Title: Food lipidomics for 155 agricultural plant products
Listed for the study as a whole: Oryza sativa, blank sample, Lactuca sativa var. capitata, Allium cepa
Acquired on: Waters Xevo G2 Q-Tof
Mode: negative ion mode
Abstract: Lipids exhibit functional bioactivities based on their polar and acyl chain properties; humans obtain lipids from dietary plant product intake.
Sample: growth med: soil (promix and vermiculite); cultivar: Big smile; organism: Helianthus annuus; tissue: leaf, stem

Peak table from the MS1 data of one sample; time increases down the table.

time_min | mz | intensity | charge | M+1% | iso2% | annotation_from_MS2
5.20 | 989.5080 | 1.6e3 | 1 | 78 | 67 |
5.20 | 1545.1314 | 9.1e2 | - | - | - |
5.22 | 938.7021 | 2.3e3 | - | - | - |
5.22 | 927.5052 | 1.8e3 | 1 | 58 | 74 |
5.22 | 981.5345 | 1.0e3 | - | - | - |
5.24 | 937.5353 | 4.1e5 | 1 | 74 | 43 |
5.24 | 951.5526 | 1.1e4 | 1 | 80 | 48 |
5.24 | 937.9163 | 1.2e3 | - | - | - |
5.24 | 1081.4146 | 8.0e2 | 1 | 107 | 52 |
5.28 | 888.6788 | 7.6e3 | 1 | 55 | 15 |
5.28 | 1051.5128 | 3.6e3 | 1 | 86 | 54 |
5.28 | 987.5653 | 1.1e3 | 1 | 91 | - |
5.28 | 1005.5372 | 7.9e2 | - | - | - |
5.30 | 842.6725 | 3.1e3 | 1 | 49 | - |
5.30 | 977.5542 | 1.8e3 | 1 | 51 | - |
5.30 | 975.5573 | 1.7e3 | - | - | - |
5.30 | 1022.5399 | 1.2e3 | - | - | - |
5.30 | 1002.6561 | 1.1e3 | 1 | 59 | - |
5.32 | 976.5532 | 1.8e3 | - | - | - |
5.32 | 905.6670 | 1.1e3 | 1 | 52 | - |
5.33 | 878.6514 | 1.6e3 | - | - | - |
5.35 | 879.6409 | 2.3e3 | 1 | 75 | 31 |
5.36 | 997.5541 | 4.6e3 | 1 | 69 | 50 |
5.37 | 879.6351 | 2.2e3 | 1 | 76 | - |
5.38 | 690.5826 | 1.3e3 | - | - | - |
5.38 | 869.6079 | 8.3e2 | - | - | - |
5.39 | 872.6828 | 4.0e3 | 1 | 61 | 17 |
5.39 | 717.5956 | 9.4e2 | 1 | 45 | - |
5.39 | 986.6613 | 8.6e2 | - | - | - |
5.39 | 940.5323 | 8.3e2 | - | - | - |
5.39 | 862.6543 | 2.3e3 | 1 | 53 | 56 |
5.40 | 695.4637 | 1.0e3 | - | - | - |
5.40 | 890.6675 | 7.7e2 | - | - | - |
5.40 | 176.8422 | 1.7e3 | - | - | - |
5.40 | 180.8398 | 1.5e3 | - | - | - |
5.40 | 924.6532 | 1.1e3 | - | - | - |
5.40 | 178.8408 | 2.9e3 | - | - | - |
5.40 | 842.5962 | 1.6e3 | 1 | 42 | - |
5.40 | 865.6480 | 9.0e2 | - | - | - |
5.41 | 674.5754 | 8.3e2 | - | - | - |
5.41 | 699.5898 | 2.2e3 | 1 | 68 | 12 |
5.41 | 666.6036 | 2.1e3 | - | - | - |
5.42 | 702.5818 | 4.4e3 | 1 | 47 | - |
5.42 | 535.4742 | 1.6e3 | - | - | - |
5.42 | 683.6007 | 1.9e3 | - | - | - |
5.42 | 672.5685 | 1.8e3 | - | - | - |
5.42 | 796.5778 | 1.7e3 | 1 | 55 | 19 |
5.43 | 826.5866 | 2.9e3 | 1 | 66 | - |
5.43 | 766.6119 | 1.0e3 | - | - | - |
5.43 | 729.5994 | 3.7e3 | 1 | 55 | - |
5.43 | 704.5798 | 2.1e3 | 1 | 27 | 10 |
5.43 | 682.5994 | 3.2e3 | - | - | - |
5.44 | 712.6095 | 4.2e3 | 1 | 51 | - |
5.44 | 158.9743 | 9.1e2 | - | - | - |
5.45 | 765.6163 | 2.7e3 | 1 | 52 | 22 |
5.45 | 671.4648 | 9.8e2 | - | - | - |
5.45 | 828.5922 | 1.1e3 | - | - | - |
5.45 | 764.5711 | 1.1e3 | - | - | - |
5.45 | 801.5951 | 8.1e2 | - | - | - |
5.45 | 811.6250 | 2.2e3 | 1 | 63 | 24 |
5.46 | 974.7202 | 1.2e3 | 1 | 64 | - |
5.46 | 667.6095 | 1.1e3 | - | - | - |
5.47 | 1000.7362 | 1.5e3 | 1 | 70 | - |
5.47 | 409.4029 | 1.1e3 | - | - | - |
5.47 | 998.5663 | 8.4e2 | - | - | - |
5.48 | 867.6380 | 1.6e3 | - | - | - |
5.48 | 868.6238 | 1.6e3 | - | - | - |
5.48 | 100.9327 | 8.8e2 | - | - | - |
5.48 | 954.6596 | 8.3e2 | 1 | 74 | - |
5.48 | 902.6916 | 2.8e3 | 1 | 56 | - |
5.48 | 559.4734 | 1.2e3 | - | - | - |
5.49 | 998.5564 | 1.6e3 | 1 | 58 | 33 |
5.49 | 856.6878 | 1.5e3 | 1 | 39 | 15 |
5.49 | 894.6632 | 1.2e3 | 1 | 34 | - |
5.49 | 919.6833 | 1.1e3 | - | - | - |
5.49 | 810.5955 | 7.7e2 | - | - | - |
5.51 | 879.6401 | 1.0e3 | - | - | - |
5.52 | 953.5436 | 1.2e3 | - | - | - |
5.52 | 987.5607 | 1.0e3 | 1 | 78 | - |
5.52 | 879.6289 | 8.8e2 | 1 | 80 | - |
5.55 | 937.5339 | 9.6e4 | 1 | 74 | 43 |
5.55 | 1051.5118 | 3.3e3 | 1 | 81 | 71 |
5.55 | 954.5252 | 3.2e3 | 1 | 62 | 36 |
5.55 | 798.6008 | 3.0e3 | 1 | 40 | 14 |
5.55 | 951.5468 | 2.0e3 | - | - | - |
5.55 | 977.5549 | 1.6e3 | 1 | 51 | - |
5.55 | 975.5597 | 1.5e3 | - | - | - |
5.55 | 989.5022 | 1.1e3 | - | - | - |
5.56 | 531.4414 | 3.6e3 | 1 | 38 | - |
5.56 | 952.5524 | 2.1e3 | - | - | - |
5.56 | 928.5024 | 1.5e3 | 1 | 80 | - |
5.56 | 1424.9732 | 9.4e2 | 1 | 80 | - |
5.59 | 976.5612 | 2.2e3 | - | - | - |
5.59 | 1005.5298 | 8.2e2 | - | - | - |
5.63 | 561.4858 | 2.1e3 | 1 | 36 | 5 |
5.63 | 873.6241 | 9.3e2 | - | - | - |
5.63 | 872.6301 | 8.5e2 | - | - | - |
5.65 | 881.6513 | 8.8e3 | 1 | 60 | 18 |
5.67 | 726.6252 | 1.4e4 | 1 | 57 | 13 | C43H84NO7-
5.67 | 696.6133 | 2.2e3 | 1 | 38 | - |
